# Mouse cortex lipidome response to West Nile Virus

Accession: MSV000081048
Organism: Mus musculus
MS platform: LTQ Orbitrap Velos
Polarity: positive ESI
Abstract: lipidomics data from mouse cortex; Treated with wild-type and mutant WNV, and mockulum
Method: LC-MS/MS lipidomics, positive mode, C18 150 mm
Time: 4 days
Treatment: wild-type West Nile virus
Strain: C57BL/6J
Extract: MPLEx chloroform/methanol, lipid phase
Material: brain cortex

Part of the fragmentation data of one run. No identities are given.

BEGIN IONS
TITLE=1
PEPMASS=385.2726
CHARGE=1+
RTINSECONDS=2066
367.3471 999
385.2675 644
145.0708 642
171.0894 610
185.0808 574
105.1353 559
135.0688 529
159.1110 517
175.1282 495
201.1031 495
131.0913 485
173.1467 478
211.1827 474
147.1222 442
293.2163 436
255.1996 424
183.1534 393
149.0614 392
END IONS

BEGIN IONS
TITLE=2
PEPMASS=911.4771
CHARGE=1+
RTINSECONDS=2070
911.4778 999
509.2029 367
527.2126 235
583.2384 31
176.9919 31
373.2110 25
124.9371 21
561.2600 12
198.9743 8
142.9474 8
END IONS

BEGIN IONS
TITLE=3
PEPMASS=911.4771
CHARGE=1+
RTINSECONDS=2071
911.4714 999
509.2057 808
510.1957 141
527.2710 28
893.5092 24
END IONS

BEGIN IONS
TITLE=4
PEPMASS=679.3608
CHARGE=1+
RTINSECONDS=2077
661.4396 999
662.5828 315
606.3784 228
660.5011 216
631.3684 215
621.6058 204
594.1019 172
521.7052 157
633.6161 140
363.1845 137
634.8397 136
567.3346 136
605.5283 127
291.2104 122
549.5363 104
619.2899 102
438.1029 101
574.7566 98
END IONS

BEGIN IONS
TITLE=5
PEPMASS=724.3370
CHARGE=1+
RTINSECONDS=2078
625.5555 999
706.5668 494
626.6300 444
683.3096 347
639.1936 194
705.7367 177
603.5443 113
640.4121 101
364.2184 86
604.6641 84
583.6857 72
638.4720 72
707.3717 69
679.6908 60
680.6261 58
497.5656 54
577.5935 53
441.9683 53
END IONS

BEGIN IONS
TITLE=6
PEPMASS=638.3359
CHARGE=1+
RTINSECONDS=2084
582.2446 999
526.1825 339
621.3090 187
581.2382 114
525.1781 108
394.0905 100
393.0852 77
337.0228 65
470.1216 40
254.8570 35
260.1453 35
206.0327 33
559.8401 32
565.4043 32
279.8662 31
148.9686 29
108.0016 29
268.1392 28
END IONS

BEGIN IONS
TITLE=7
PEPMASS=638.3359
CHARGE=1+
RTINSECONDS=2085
582.2881 999
581.2623 121
620.6528 44
621.4767 36
619.7692 24
393.1713 22
409.2802 22
END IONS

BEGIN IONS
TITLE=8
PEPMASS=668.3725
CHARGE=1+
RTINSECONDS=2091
623.3167 999
511.1915 264
510.1887 171
622.3144 123
567.2543 108
336.1803 50
280.1180 44
455.1286 44
454.1255 40
279.1145 39
566.2512 39
272.2089 37
337.1834 34
335.1768 34
509.1862 33
434.1572 32
435.1595 31
271.2057 25
END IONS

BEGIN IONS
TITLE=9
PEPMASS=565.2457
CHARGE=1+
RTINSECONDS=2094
509.2113 999
335.1501 197
271.1544 114
453.1120 79
279.0885 61
215.1004 40
241.1531 37
END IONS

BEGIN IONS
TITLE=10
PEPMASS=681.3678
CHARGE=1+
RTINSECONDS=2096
622.2387 999
621.3163 618
663.5327 334
664.6581 204
323.1159 199
341.3771 178
583.5546 169
397.1783 137
561.5472 107
625.6133 105
537.4677 103
383.2442 98
508.3818 93
243.1730 87
411.4143 74
617.6667 71
271.0670 70
415.3926 64
END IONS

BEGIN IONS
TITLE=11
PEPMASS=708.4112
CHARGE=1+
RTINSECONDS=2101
621.4279 999
317.2120 451
690.5112 374
546.3525 320
423.3156 285
623.1123 283
610.5635 250
664.7255 234
585.4752 215
442.2867 206
440.2437 173
400.4767 165
567.5240 158
378.2801 147
541.3420 143
464.5362 134
184.2072 128
387.3786 77
END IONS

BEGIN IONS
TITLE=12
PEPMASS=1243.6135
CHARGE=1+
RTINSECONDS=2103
622.4650 999
621.3860 904
623.4149 551
509.1616 112
434.3928 83
510.2437 58
624.1366 55
565.4879 47
433.4225 41
1207.7927 31
567.7556 24
1081.4623 21
END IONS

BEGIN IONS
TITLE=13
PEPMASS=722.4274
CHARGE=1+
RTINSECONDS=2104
678.5402 999
625.6373 563
640.4360 537
184.0845 394
636.3678 372
381.2682 314
629.1003 285
666.2020 285
312.1092 151
581.6236 130
292.0312 106
END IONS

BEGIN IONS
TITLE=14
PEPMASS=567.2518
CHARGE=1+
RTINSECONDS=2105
511.2276 999
510.3921 322
336.2752 92
337.2669 60
215.0733 55
272.2343 52
454.4297 49
379.1104 48
335.2169 43
378.1461 42
521.5988 38
159.1076 35
273.2316 32
512.0374 32
279.1951 30
399.1705 30
271.1758 29
353.1759 29
END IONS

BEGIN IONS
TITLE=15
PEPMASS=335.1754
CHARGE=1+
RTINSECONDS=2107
279.0549 999
243.0844 540
271.1619 375
223.0576 271
335.1743 186
277.0762 150
215.0805 119
281.0704 112
213.1245 96
305.1604 66
197.1791 49
269.1134 48
317.1645 44
193.2237 37
205.0927 37
231.1744 35
249.1284 32
253.1825 31
END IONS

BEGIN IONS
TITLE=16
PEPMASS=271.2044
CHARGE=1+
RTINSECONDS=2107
215.1467 999
159.1201 453
121.1143 112
213.2047 82
145.1377 76
216.0737 61
187.1709 53
229.1963 51
135.0121 40
119.0463 36
131.0874 28
117.1122 26
160.0194 21
END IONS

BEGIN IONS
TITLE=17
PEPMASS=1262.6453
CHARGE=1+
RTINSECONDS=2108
951.6997 999
945.4054 259
1244.6907 189
1204.3149 176
747.4624 168
527.3507 154
1116.9200 60
989.4410 54
END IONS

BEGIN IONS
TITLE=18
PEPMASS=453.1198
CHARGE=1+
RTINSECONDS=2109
397.0376 999
223.0042 256
279.0529 74
241.0121 33
END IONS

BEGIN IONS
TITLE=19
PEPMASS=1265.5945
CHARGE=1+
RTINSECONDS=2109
644.4042 999
643.3290 699
645.3383 662
949.3588 35
1248.8213 24
END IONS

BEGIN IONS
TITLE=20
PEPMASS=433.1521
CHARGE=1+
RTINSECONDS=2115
377.0764 999
321.0526 372
279.0971 372
245.0263 152
223.0375 120
215.0971 69
159.0545 46
193.0785 28
271.2049 26
205.0656 25
187.1310 23
415.3073 21
END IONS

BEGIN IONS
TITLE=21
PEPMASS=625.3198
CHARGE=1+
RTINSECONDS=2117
625.3211 999
436.1617 181
437.1644 116
435.1587 112
148.1199 38
147.1168 29
247.0016 26
434.1559 24
380.0993 24
379.0968 21
381.1022 14
244.9958 12
149.1227 11
323.0323 9
569.2521 9
296.1107 8
190.1662 8
324.0359 8
END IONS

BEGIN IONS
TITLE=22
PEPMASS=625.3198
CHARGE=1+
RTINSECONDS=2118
436.1632 999
569.3427 882
568.2559 613
435.2021 408
437.1600 403
369.3528 327
323.2120 225
597.1837 212
199.2110 167
378.9933 161
128.8991 157
570.3130 142
513.3782 139
337.2437 98
249.1325 79
380.0096 51
END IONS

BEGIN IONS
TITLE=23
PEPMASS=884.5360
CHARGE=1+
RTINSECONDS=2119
184.0728 999
797.5046 224
825.2764 127
185.0764 86
621.3071 56
255.1013 51
453.0912 49
547.5290 49
768.6530 49
386.2141 48
822.5325 47
208.1277 45
754.3975 45
584.9593 42
615.2728 42
END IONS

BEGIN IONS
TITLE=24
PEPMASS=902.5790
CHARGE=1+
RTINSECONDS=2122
815.5914 999
816.4926 175
619.4630 65
840.8593 62
885.8267 39
618.3602 37
574.3744 36
562.2260 33
642.7299 33
583.2440 29
643.7333 27
866.6334 27
857.2959 26
465.3575 22
END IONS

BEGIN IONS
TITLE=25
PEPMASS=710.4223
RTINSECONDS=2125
530.7644 999
683.1329 807
423.3159 403
684.1846 358
358.7785 344
692.6088 338
654.2205 313
613.1943 296
625.9233 266
424.3908 241
623.2059 234
531.4415 232
591.8845 204
667.4137 203
679.8588 178
298.1078 171
643.0330 171
307.2177 105
END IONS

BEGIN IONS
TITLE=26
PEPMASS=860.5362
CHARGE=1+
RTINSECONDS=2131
860.5441 999
675.5492 417
842.6387 409
801.5864 301
773.5247 278
576.2693 172
817.6576 144
653.5964 105
817.0443 97
526.2513 86
762.5967 84
208.0241 75
824.6105 66
804.3184 56
737.5758 56
465.2130 48
719.4794 47
772.5944 46
END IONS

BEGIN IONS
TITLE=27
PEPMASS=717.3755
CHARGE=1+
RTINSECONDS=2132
699.4807 999
437.4029 225
698.6365 198
659.3123 184
435.1376 148
669.4719 147
643.6475 133
516.0624 127
660.4344 124
576.7855 119
407.3894 110
461.2686 102
219.2037 93
644.3945 89
499.3260 88
673.1517 87
631.8127 79
529.8866 75
END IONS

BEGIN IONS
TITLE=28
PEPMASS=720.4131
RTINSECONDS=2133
621.4490 999
622.5829 557
635.0114 483
701.5774 467
702.8112 450
463.2385 315
464.1823 301
438.2077 215
662.0106 192
380.2968 179
663.4933 167
606.1450 156
596.4522 149
514.3022 143
571.9230 129
363.0831 127
433.3814 117
597.5273 115
END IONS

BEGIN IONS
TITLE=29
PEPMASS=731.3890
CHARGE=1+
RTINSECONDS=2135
687.5032 999
675.1814 870
713.5438 775
633.6493 464
645.9463 457
611.5674 342
632.6335 289
701.6967 246
714.2167 232
469.4564 219
663.9496 211
667.3413 195
662.6060 186
513.0692 186
319.2712 162
712.4520 158
526.4578 152
587.5199 148
END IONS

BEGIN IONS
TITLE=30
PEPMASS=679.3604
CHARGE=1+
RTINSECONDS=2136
661.6207 999
616.4905 351
660.5707 315
368.3772 263
621.3506 248
473.5139 190
548.0284 175
619.4675 147
582.5152 147
347.1204 142
623.3713 129
573.4379 122
441.2964 105
303.1575 99
581.5104 96
644.5499 87
643.6738 85
409.9840 81
END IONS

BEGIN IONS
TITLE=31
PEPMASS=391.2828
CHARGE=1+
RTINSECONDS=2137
373.2479 999
317.2963 230
380.1227 213
350.2143 164
207.1167 163
347.4302 159
225.2547 152
327.3374 138
331.3506 133
165.0893 126
307.2714 116
223.0922 111
355.2786 111
181.1079 83
277.1696 59
END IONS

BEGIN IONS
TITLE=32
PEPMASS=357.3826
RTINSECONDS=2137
269.0090 999
267.0866 585
284.9447 481
245.2119 435
339.1363 415
301.3776 401
311.1988 333
268.0082 291
161.1059 195
211.1474 192
189.1594 188
297.0270 162
313.1116 123
341.1480 122
265.2561 110
345.6711 100
253.2952 87
340.3123 69
END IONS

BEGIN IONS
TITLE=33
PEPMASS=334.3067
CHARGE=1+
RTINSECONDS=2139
334.3085 999
222.1616 442
207.1371 123
316.2999 98
194.7975 71
151.9938 68
288.7547 67
153.0560 63
318.0832 62
105.9138 61
112.1384 59
95.1336 58
122.0773 56
124.8546 56
135.9449 55
130.0702 54
END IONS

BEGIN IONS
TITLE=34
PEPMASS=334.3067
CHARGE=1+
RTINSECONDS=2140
306.2400 999
166.1999 629
82.9979 531
223.0960 512
222.1723 442
274.9406 387
283.0001 254
289.8361 215
END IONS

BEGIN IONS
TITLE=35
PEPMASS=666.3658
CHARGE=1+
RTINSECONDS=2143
621.3096 999
509.1847 407
565.2467 125
335.1763 99
453.1214 95
279.1140 95
271.2051 77
433.1530 61
223.0513 46
215.1426 34
END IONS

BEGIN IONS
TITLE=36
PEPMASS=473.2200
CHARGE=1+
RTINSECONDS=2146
361.1920 999
473.2209 799
417.1584 564
417.2546 375
147.0204 131
455.3180 131
361.0945 131
165.0307 124
117.0101 95
305.1300 90
233.0840 68
229.0020 65
305.0338 53
147.1167 45
210.9911 42
387.1482 32
222.0673 28
END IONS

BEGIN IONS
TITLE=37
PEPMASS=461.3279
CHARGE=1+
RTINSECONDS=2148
444.3112 999
443.3262 780
322.2974 317
378.2450 245
461.3337 204
360.2631 88
208.0440 76
206.0167 43
445.3789 32
266.3164 27
408.3925 23
END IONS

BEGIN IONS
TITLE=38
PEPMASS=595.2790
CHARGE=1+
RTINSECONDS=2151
578.2186 999
539.0920 463
239.1298 359
322.0201 310
577.5284 200
549.5768 47
538.1136 27
523.5037 24
491.5717 22
433.3899 21
END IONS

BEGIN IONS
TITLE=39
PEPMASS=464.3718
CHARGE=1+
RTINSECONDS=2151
381.2553 999
447.3022 655
446.3183 436
323.3128 412
380.2523 216
208.0696 201
322.3093 170
363.2452 157
209.0731 135
181.0587 103
142.0226 84
210.0848 72
184.1114 65
419.3073 63
171.1378 54
222.0844 50
182.0623 46
165.0270 46
END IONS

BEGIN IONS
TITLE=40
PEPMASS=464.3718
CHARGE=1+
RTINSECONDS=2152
419.3193 999
447.3072 463
446.3407 383
323.2973 107
418.6849 104
381.2870 99
448.3474 50
322.2785 32
171.1232 27
363.4293 27
445.5002 23
END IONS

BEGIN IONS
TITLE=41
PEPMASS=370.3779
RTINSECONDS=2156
195.0356 999
116.9677 149
328.0810 112
310.9965 85
329.0065 74
268.9497 67
106.0860 62
128.9532 36
325.3287 32
353.0430 27
192.8966 26
159.0144 23
118.9829 20
END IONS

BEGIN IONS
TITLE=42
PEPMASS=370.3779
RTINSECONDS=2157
352.3423 999
353.2274 703
370.3758 410
328.1107 337
325.1997 243
328.9567 175
195.0550 169
226.9810 158
309.2117 132
284.8885 129
335.2420 100
238.2156 88
307.1045 80
361.8621 68
138.1431 67
312.1588 67
282.0628 64
272.0207 55
END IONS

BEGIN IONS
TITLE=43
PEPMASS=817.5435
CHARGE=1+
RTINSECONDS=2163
632.1863 999
576.3179 756
817.5527 331
688.3794 145
799.4069 97
676.5662 44
219.1238 43
781.4694 32
800.4906 26
774.6208 24
END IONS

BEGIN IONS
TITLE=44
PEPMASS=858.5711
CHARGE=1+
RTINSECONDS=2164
207.9974 999
673.5141 301
120.9657 169
651.5341 135
184.0727 132
771.4866 57
110.0211 46
487.2184 37
691.5224 22
END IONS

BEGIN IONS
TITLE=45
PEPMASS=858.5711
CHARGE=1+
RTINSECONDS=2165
673.5205 999
771.5212 426
651.5779 144
207.9202 122
760.6439 73
574.1259 39
841.5652 29
840.5034 29
402.3195 25
674.5691 25
815.5332 23
772.5760 23
END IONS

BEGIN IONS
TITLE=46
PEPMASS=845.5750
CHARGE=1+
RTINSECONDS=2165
219.1736 999
662.4800 254
163.1114 217
184.0727 99
786.4907 57
784.4214 56
154.1633 49
721.5089 48
184.2053 46
552.0533 46
786.6628 45
369.1602 45
743.8768 44
663.4912 43
323.2333 42
305.2032 42
330.6759 41
242.8539 41
END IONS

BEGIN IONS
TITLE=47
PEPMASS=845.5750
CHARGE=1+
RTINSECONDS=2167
576.3352 999
786.6426 989
802.6415 687
827.6151 674
632.3220 481
809.6709 405
785.9154 399
660.5005 283
721.6216 278
813.5414 155
747.6036 145
219.0811 142
687.8289 128
627.5786 110
673.6475 109
760.5619 104
704.5343 103
808.9194 102
END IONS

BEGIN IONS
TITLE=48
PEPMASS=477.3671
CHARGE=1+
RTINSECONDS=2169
459.3690 999
460.3560 236
421.2861 81
441.4433 78
419.1944 72
349.3435 67
395.3389 65
393.1362 52
432.4557 48
317.0525 44
392.0220 39
333.2061 37
255.1455 36
389.2270 34
319.2859 33
174.1071 31
209.9952 30
291.3509 28
END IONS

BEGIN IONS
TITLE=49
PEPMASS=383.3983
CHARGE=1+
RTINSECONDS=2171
365.3610 999
257.1812 266
163.1393 212
203.1274 196
301.3138 183
175.1757 128
309.3098 122
219.1327 113
107.0974 112
327.1801 109
338.3912 100
261.1743 99
323.1105 90
195.1732 79
337.3405 75
283.2459 71
243.1710 71
298.0303 70
END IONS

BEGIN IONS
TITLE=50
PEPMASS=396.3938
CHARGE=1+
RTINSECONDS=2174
378.4142 999
379.2078 845
311.1244 799
353.2069 543
267.2118 495
268.2217 487
223.1255 402
366.3612 400
293.0482 287
276.0759 276
238.1811 265
288.1786 262
271.1024 243
190.9808 231
129.0541 226
348.1915 215
227.2448 180
336.3718 175
END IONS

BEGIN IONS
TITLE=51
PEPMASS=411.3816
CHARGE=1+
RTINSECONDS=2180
393.3330 999
369.1372 554
109.1433 438
127.0722 209
217.0433 162
323.1373 95
326.1642 85
329.3401 83
267.2091 79
375.1464 77
367.2329 61
137.1226 51
366.2866 50
211.1318 45
373.0276 45
352.1974 44
355.2428 42
313.2280 39
END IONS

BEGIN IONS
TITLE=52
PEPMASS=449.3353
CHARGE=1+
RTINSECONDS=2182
431.2991 999
432.2753 332
389.2683 191
393.1760 107
223.2553 102
404.3691 99
347.4252 94
413.4624 84
373.3019 81
183.1608 81
307.1349 73
284.3106 72
377.3839 66
109.0891 62
391.0611 60
290.2677 54
427.8448 47
165.1319 46
END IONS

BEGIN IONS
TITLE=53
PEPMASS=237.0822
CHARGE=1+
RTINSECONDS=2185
194.9734 999
219.1152 370
137.1340 118
123.0827 21
181.1506 21
163.1048 20
END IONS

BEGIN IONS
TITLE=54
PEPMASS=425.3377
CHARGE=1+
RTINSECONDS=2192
407.3640 999
408.3408 232
369.2753 158
389.3113 138
393.3206 105
269.0296 96
365.2510 94
367.1815 82
351.3666 81
313.2467 74
285.3313 72
295.2054 71
123.0933 70
349.3232 69
195.1248 64
309.0222 63
168.9957 61
211.0291 60
END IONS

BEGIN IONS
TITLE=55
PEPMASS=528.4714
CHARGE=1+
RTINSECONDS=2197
511.3979 999
510.3404 563
483.3594 484
470.3135 419
465.3149 336
512.2713 324
444.0138 207
339.3660 193
493.3597 152
522.4371 138
442.7550 135
255.0631 98
384.4390 94
441.3410 86
468.3396 74
465.9452 72
467.2458 69
185.0002 68
END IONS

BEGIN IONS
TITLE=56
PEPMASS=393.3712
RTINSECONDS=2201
375.4273 999
109.1446 630
267.2756 164
281.1396 145
335.4109 138
376.4125 110
113.0869 84
111.0853 80
365.4228 77
358.2203 75
364.0828 70
309.2608 67
311.2565 66
333.3492 60
348.4280 57
155.0409 55
308.3008 48
193.0029 48
END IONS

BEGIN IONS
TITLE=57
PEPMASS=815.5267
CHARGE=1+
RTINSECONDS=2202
465.2364 999
717.6646 816
757.0425 530
674.7114 431
690.4855 422
728.7292 400
709.0684 327
765.8800 312
658.8003 300
604.0548 293
730.4714 284
735.7177 277
792.1499 274
686.3969 260
797.3887 256
786.2324 246
760.1658 206
536.2336 200
END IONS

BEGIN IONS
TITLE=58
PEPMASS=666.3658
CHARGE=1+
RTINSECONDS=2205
621.3098 999
509.1849 410
565.2470 117
335.1763 105
279.1141 104
453.1216 81
271.2052 74
433.1533 67
223.0513 47
215.1428 34
END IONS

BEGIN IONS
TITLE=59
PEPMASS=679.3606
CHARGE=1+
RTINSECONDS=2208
662.5756 999
661.6182 662
660.6871 281
309.1347 247
459.3222 245
591.5737 212
594.3209 208
606.2993 200
564.6995 166
635.5583 152
540.6252 151
621.5834 130
324.9666 129
297.1715 128
574.8743 106
509.6975 106
620.6550 103
663.2309 102
END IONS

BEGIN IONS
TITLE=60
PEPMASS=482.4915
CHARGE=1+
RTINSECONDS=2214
437.3980 999
465.3146 274
464.3286 170
410.3497 56
397.0826 44
447.3943 23
341.3752 22
466.3393 22
438.1754 21
422.2508 21
END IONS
